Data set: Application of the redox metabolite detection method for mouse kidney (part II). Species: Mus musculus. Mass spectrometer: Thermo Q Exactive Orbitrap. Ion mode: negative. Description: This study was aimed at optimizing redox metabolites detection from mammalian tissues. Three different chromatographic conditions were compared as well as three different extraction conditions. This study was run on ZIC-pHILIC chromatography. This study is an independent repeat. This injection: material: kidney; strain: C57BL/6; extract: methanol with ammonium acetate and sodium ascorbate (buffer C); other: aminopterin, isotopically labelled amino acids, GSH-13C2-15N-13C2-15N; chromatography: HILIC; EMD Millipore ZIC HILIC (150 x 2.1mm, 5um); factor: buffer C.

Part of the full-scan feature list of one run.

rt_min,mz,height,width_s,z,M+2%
10.13,87.009,1.1e7,11,1,1
10.13,111.009,5.4e6,14,-,-
10.13,99.009,3.6e6,18,1,-
10.13,302.534,2.6e6,14,2,-
10.13,85.030,2.5e6,23,1,-
10.13,298.070,1.9e6,11,1,1
10.13,515.056,1.9e6,11,1,5
10.13,384.051,1.5e6,27,1,5
10.13,71.014,1.1e6,9,-,-
10.13,426.057,1.1e6,17,-,-
10.13,533.066,8.8e5,10,1,5
10.13,164.057,8.2e5,24,-,-
10.15,606.075,9.1e6,14,1,6
10.15,427.054,4.5e6,19,1,5
10.15,274.104,3.7e6,12,1,-
10.16,191.020,7.5e7,28,1,1
10.16,296.038,3.5e6,18,1,11
10.16,408.047,2.5e6,21,-,-
10.16,487.100,2.4e6,13,1,4
10.16,203.067,1.6e6,13,-,-
10.16,83.014,8.4e5,27,-,-
10.20,165.041,3.7e6,28,-,-
10.20,148.033,3.3e6,27,1,-
10.20,361.018,3.0e6,11,1,3
10.20,210.034,1.2e6,25,-,-
10.20,152.981,1.1e6,26,-,-
10.20,168.991,9.4e5,13,-,-
10.22,401.058,1.1e7,25,1,4
10.22,419.068,5.2e6,20,1,4
10.22,379.029,1.1e6,13,1,9
10.23,383.047,1.2e7,25,-,-
10.23,145.014,2.2e6,19,-,-
10.23,317.111,1.1e6,12,1,-
10.31,207.015,4.1e6,17,-,-
10.31,163.025,4.1e6,19,1,-
10.31,253.050,2.6e6,13,1,4
10.31,75.009,2.0e6,22,-,-
10.31,105.019,1.4e6,13,-,-
10.31,425.038,8.4e5,15,-,-
10.36,539.067,7.8e5,11,1,-
10.41,347.040,1.9e7,12,1,2
10.41,94.981,7.1e6,121,-,-
10.41,239.017,4.9e6,13,1,10
10.41,173.016,1.7e6,13,-,-
10.45,103.004,9.5e5,15,-,-
10.49,105.019,3.5e6,11,1,-
10.52,229.012,1.8e6,18,1,-
10.52,288.997,1.3e6,12,1,-
10.52,445.017,1.2e6,10,1,3
10.54,281.031,1.1e6,11,1,-
10.56,140.012,3.1e7,15,1,1
10.56,193.035,4.3e6,22,1,-
10.56,134.018,2.2e6,6,-,-
10.56,177.004,8.2e5,15,-,-
10.58,237.989,6.3e6,11,-,-
10.58,260.125,2.7e6,14,1,2
10.59,78.959,5.9e6,15,-,-
10.63,133.014,5.7e7,15,-,-
10.63,96.970,4.2e7,17,-,-
10.63,194.947,1.5e7,13,-,-
10.63,176.936,7.8e6,13,-,-
10.63,115.004,5.1e6,15,1,-
10.63,292.924,2.5e6,10,-,-
10.63,322.045,1.3e6,14,1,3
10.67,259.022,4.6e6,13,1,-
10.67,357.000,1.5e6,11,1,3
10.67,314.906,9.4e5,16,-,-
10.69,425.038,1.1e6,10,1,5
10.70,349.022,2.6e6,9,1,3
10.70,407.028,1.2e6,13,1,-
10.70,333.060,8.8e5,12,1,-
10.70,348.026,7.7e5,8,-,-
10.74,629.137,1.5e6,13,1,7
10.74,442.053,1.2e6,13,1,-
10.79,435.119,2.4e6,13,1,4
10.81,288.120,1.8e6,12,1,-
10.81,84.009,8.2e5,132,-,-
10.85,136.033,8.5e6,13,-,-
10.85,289.033,1.7e6,13,1,3
10.85,255.075,1.6e6,14,1,-
10.85,152.986,1.1e6,17,-,-
10.85,326.974,9.0e5,17,1,-
10.87,423.023,7.1e7,19,1,-
10.87,422.027,1.8e7,19,-,-
10.88,135.030,1.8e8,22,1,1
10.88,207.015,5.8e7,19,1,2
10.88,179.056,3.9e7,17,1,1
10.88,161.046,1.2e6,22,-,-
10.88,437.019,1.1e6,14,1,-
10.90,415.037,3.5e6,20,1,4
10.90,445.053,3.4e6,13,1,2
10.92,387.118,4.3e6,13,1,3
10.92,228.997,1.1e6,24,1,-
10.92,135.025,9.7e5,19,-,-
10.94,505.989,1.8e6,15,1,6
10.95,425.027,2.5e6,18,-,-
10.95,135.024,1.0e6,22,-,-
10.99,565.049,5.7e6,14,1,5
10.99,282.020,1.1e6,13,1,-
11.08,482.102,2.4e6,15,1,-
11.15,391.033,9.2e5,4,1,-
11.17,362.051,1.6e7,15,1,2
11.17,356.099,8.0e6,14,1,2
11.17,180.522,1.3e6,17,2,-
11.21,393.008,1.3e6,15,1,4
11.24,742.072,2.2e6,13,1,7
11.24,309.507,1.4e6,13,2,-
11.28,184.986,3.2e6,17,1,2
11.31,175.025,1.9e7,30,1,-
11.31,425.081,1.5e7,13,1,8
11.31,259.022,1.6e6,15,1,2
11.31,118.999,1.2e6,11,-,-
11.35,367.052,9.5e5,9,-,-
11.39,275.088,6.7e6,13,1,-
11.40,263.041,8.6e5,19,1,-
11.42,241.060,2.4e7,16,1,1
11.42,168.981,1.6e6,15,1,5
11.53,146.046,3.1e6,15,1,-
11.53,309.088,2.7e6,13,1,5
11.53,147.030,1.3e6,79,-,-
11.53,190.036,1.3e6,15,1,-
11.57,205.035,8.6e5,26,1,-
11.60,88.988,7.6e6,9,-,-
11.60,165.041,3.1e6,30,1,-
11.60,209.030,2.9e6,33,1,2
11.64,265.020,1.4e6,6,1,-
11.66,254.982,4.4e6,21,1,-
11.71,166.975,1.2e6,17,1,-
11.71,288.950,9.9e5,16,-,-
11.71,210.972,7.8e5,20,-,-
11.78,96.960,3.4e6,7,-,-
11.78,204.999,8.6e5,24,1,-
11.82,611.147,3.3e6,12,1,9
11.82,305.069,1.4e6,13,2,-
11.82,313.004,1.3e6,29,1,4
11.82,129.019,1.1e6,11,-,-
11.82,273.002,8.3e5,11,1,2
11.89,96.960,7.8e6,11,-,-
11.89,194.928,3.0e6,9,-,-
11.89,216.910,1.2e6,13,-,-
11.97,111.009,1.1e6,11,-,-
12.00,191.020,2.7e7,15,1,1
12.00,96.970,1.2e6,7,-,-
12.00,294.994,8.1e5,12,1,3
12.04,554.125,1.3e6,13,1,8
12.07,205.035,2.2e6,15,1,-
12.11,175.025,1.7e7,17,1,1
12.11,157.014,2.3e6,15,1,-
12.22,96.970,9.6e5,31,-,-
12.22,100.986,8.3e5,183,-,-
12.24,462.067,8.9e5,13,1,-
12.26,230.530,9.4e5,13,2,-
12.33,173.009,3.0e6,20,1,-
12.37,129.019,3.2e6,24,1,-
12.66,135.030,9.5e5,20,1,-
12.73,116.983,1.8e6,17,1,-
12.77,579.028,8.0e6,13,1,5
12.80,601.010,1.1e6,15,1,5
12.87,147.030,8.3e5,79,-,-
12.95,189.004,1.3e6,20,-,-
13.13,129.019,7.8e5,84,-,-
13.17,94.981,4.9e6,9,-,-
13.20,100.986,7.8e5,28,-,-
13.42,172.958,2.1e6,84,-,-
13.53,116.929,1.1e6,15,-,-
13.57,100.986,7.9e5,22,-,-
13.64,116.929,1.2e6,11,-,-
13.89,94.981,4.8e6,62,-,-
14.08,145.098,1.3e6,22,1,-
14.18,100.986,8.2e5,19,-,-
14.25,117.929,9.9e5,6,-,-
14.35,117.929,1.1e6,6,-,-
14.43,94.981,4.6e6,37,-,-
14.43,100.986,8.0e5,15,-,-
14.55,117.929,1.1e6,12,-,-
14.65,116.929,1.1e7,204,-,-
14.65,194.906,8.0e6,220,-,-
14.65,195.906,1.3e6,220,-,-
14.65,100.986,8.2e5,9,-,-
14.73,117.929,1.2e6,6,-,-
14.75,173.104,2.7e6,24,1,-
14.82,272.883,1.1e6,214,-,-
14.85,175.025,2.1e6,6,1,-
14.95,117.929,1.1e6,24,-,-
15.40,94.981,4.2e6,34,-,-
15.42,117.929,1.0e6,9,-,-
15.62,94.981,4.3e6,13,-,-
15.72,84.009,8.3e5,28,-,-
15.77,100.986,8.0e5,16,-,-
15.80,94.981,4.1e6,15,-,-
15.90,117.929,8.6e5,4,-,-
16.00,117.929,9.1e5,6,-,-
16.27,117.929,8.6e5,12,-,-
16.30,100.986,8.0e5,9,-,-
16.47,94.981,4.1e6,36,-,-
16.47,84.009,7.7e5,51,-,-
16.60,117.929,8.0e5,7,-,-
16.80,94.981,3.9e6,16,-,-
16.80,117.929,8.0e5,6,-,-
17.00,94.981,3.8e6,25,-,-
